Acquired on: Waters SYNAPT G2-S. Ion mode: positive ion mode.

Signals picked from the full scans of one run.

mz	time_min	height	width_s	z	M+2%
1036.952	6.67	1.8e3	9	-	-
1097.895	6.67	1.6e3	10	-	-
1168.946	6.67	1.5e3	13	-	-
1101.898	6.67	1.4e3	14	-	-
1098.072	6.67	9.8e2	18	-	-
1168.824	6.69	8.6e2	10	-	-
1050.850	6.69	8.2e2	9	-	-
1166.519	6.71	1.5e3	16	-	-
1039.235	6.71	1.3e3	16	3	-
1037.011	6.71	1.2e3	10	-	-
1039.677	6.71	8.0e2	17	-	-
144.992	6.71	6.9e2	69	-	-
1181.498	6.72	4.4e3	7	-	-
1181.776	6.72	4.2e3	6	-	-
1101.313	6.72	2.1e3	5	-	-
1166.509	6.72	1.7e3	7	-	-
1050.630	6.72	7.4e2	12	-	-
1050.461	6.72	6.9e2	9	-	-
1100.179	6.75	1.3e3	5	-	-
1166.574	6.75	1.1e3	11	-	-
1037.057	6.75	9.8e2	13	-	-
1097.961	6.75	9.8e2	18	-	-
984.956	6.77	8.4e2	10	-	-
348.184	6.79	1.0e3	4	-	-
555.310	6.80	4.1e3	3	-	-
332.153	6.80	2.4e3	5	-	-
237.148	6.80	1.6e3	11	-	-
1100.736	6.84	9.2e2	11	-	-
1097.725	6.86	1.6e3	16	-	-
1098.015	6.86	7.5e2	12	-	-
1169.961	6.86	5.8e2	12	-	-
1169.945	6.87	8.8e2	8	-	-
985.634	6.89	7.6e2	6	-	-
1181.649	6.89	7.2e2	13	-	-
1038.794	6.89	7.2e2	8	-	-
1169.468	6.91	7.2e2	10	-	-
1097.426	6.91	6.1e2	8	-	-
555.310	6.92	7.7e3	5	-	-
1100.533	6.92	1.1e3	5	-	-
1181.953	6.92	1.0e3	7	-	-
1100.599	6.92	9.6e2	13	-	-
1040.119	6.92	7.9e2	13	3	-
1166.447	6.94	5.8e3	4	-	-
1170.460	6.94	5.2e3	5	-	-
1112.253	6.94	7.7e2	9	-	-
1101.667	6.96	1.2e3	7	-	-
984.906	6.96	7.2e2	8	-	-
1097.786	6.98	1.0e3	13	-	-
1097.600	6.98	7.0e2	6	-	-
221.152	7.02	2.8e3	8	-	-
1181.518	7.02	1.0e3	14	-	-
308.207	7.02	6.7e2	18	-	-
344.152	7.02	5.0e2	7	-	-
1187.772	7.02	4.6e2	8	-	-
179.143	7.06	7.4e3	8	1	-
444.147	7.06	7.7e2	4	-	-
368.150	7.07	4.6e3	8	1	-
384.116	7.07	3.4e3	6	-	-
390.133	7.07	1.0e3	5	-	-
402.088	7.07	5.6e2	5	-	-
1070.562	7.09	1.6e3	3	-	-
218.154	7.09	7.2e2	8	-	-
1100.480	7.12	7.8e2	12	-	-
1169.066	7.14	4.9e2	7	-	-
1101.665	7.16	4.4e2	4	-	-
329.172	7.18	8.6e2	4	-	-
1040.402	7.18	5.5e2	10	-	-
398.241	7.19	2.1e3	3	-	-
219.138	7.19	1.3e3	7	1	-
1181.836	7.19	7.0e2	5	-	-
423.235	7.19	6.8e2	7	-	-
1039.511	7.19	6.5e2	8	-	-
235.168	7.21	4.9e2	6	-	-
439.210	7.23	4.7e2	6	-	-
1181.576	7.26	6.5e2	12	-	-
974.490	7.29	7.7e2	7	-	-
357.169	7.29	5.3e2	15	-	-
616.462	7.29	5.1e2	5	-	-
357.206	7.34	2.6e3	4	1	-
974.494	7.39	1.6e3	16	-	-
119.086	7.41	2.6e3	5	-	-
279.232	7.41	7.0e2	5	-	-
633.357	7.43	1.3e3	5	-	-
975.496	7.46	9.3e2	17	1	13
348.327	7.48	5.2e2	6	-	-
674.505	7.51	6.6e2	6	-	-
268.263	7.53	6.1e3	4	-	-
337.235	7.53	9.2e2	9	-	-
353.209	7.53	5.0e2	6	-	-
346.310	7.58	2.0e3	7	1	-
307.188	7.58	1.6e3	8	1	-
351.254	7.58	4.7e2	7	-	-
435.198	7.59	1.3e3	4	-	-
304.300	7.59	5.1e2	4	-	-
323.162	7.61	6.3e2	8	-	-
229.086	7.61	6.1e2	4	-	-
350.254	7.63	1.3e3	28	1	-
175.133	7.64	6.5e3	4	-	-
103.076	7.64	6.4e3	4	-	-
384.297	7.68	8.4e2	3	-	-
